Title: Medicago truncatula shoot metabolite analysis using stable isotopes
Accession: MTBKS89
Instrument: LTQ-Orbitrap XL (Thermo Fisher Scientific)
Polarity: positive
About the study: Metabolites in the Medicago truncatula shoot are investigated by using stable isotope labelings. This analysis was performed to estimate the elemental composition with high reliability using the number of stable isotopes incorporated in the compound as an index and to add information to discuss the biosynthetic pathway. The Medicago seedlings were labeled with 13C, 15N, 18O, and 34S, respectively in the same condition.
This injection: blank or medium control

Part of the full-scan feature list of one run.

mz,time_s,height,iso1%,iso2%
296.259,2742,1.6e5,22,-
318.241,2742,1.4e5,15,-
812.618,2746,9.2e4,-,-
388.394,2756,1.6e5,30,-
674.440,2766,4.1e4,-,-
303.232,2773,3.7e4,-,-
296.259,2775,4.8e4,-,-
318.241,2775,4.6e4,-,-
389.112,2779,6.4e4,22,-
731.326,2783,5.4e4,38,-
340.349,2785,3.8e4,-,-
420.228,2791,5.2e4,-,-
403.201,2792,9.7e4,15,-
425.183,2792,4.6e4,-,-
338.342,2794,1.4e6,23,-
751.295,2798,9.2e4,46,-
746.340,2798,3.3e4,42,-
717.527,2808,3.0e5,-,-
399.359,2813,5.1e4,23,-
758.570,2823,2.8e6,49,11
716.524,2823,6.7e5,-,-
813.621,2823,5.1e4,-,-
690.471,2823,3.5e4,-,-
714.508,2825,1.8e5,-,-
671.466,2825,4.6e4,-,-
804.553,2827,7.5e4,-,-
415.210,2828,3.8e4,-,-
650.440,2830,3.7e4,-,-
718.530,2837,6.8e4,-,-
761.579,2837,5.5e4,-,-
279.159,2849,1.3e5,18,-
149.024,2849,4.2e4,-,-
780.554,2851,2.7e5,47,-
305.172,2851,6.6e4,-,-
714.471,2851,3.8e4,-,-
751.295,2878,1.1e5,39,11
746.340,2878,4.5e4,52,-
609.341,2882,7.6e4,39,-
280.264,2888,1.2e5,19,-
320.256,2888,1.1e5,24,-
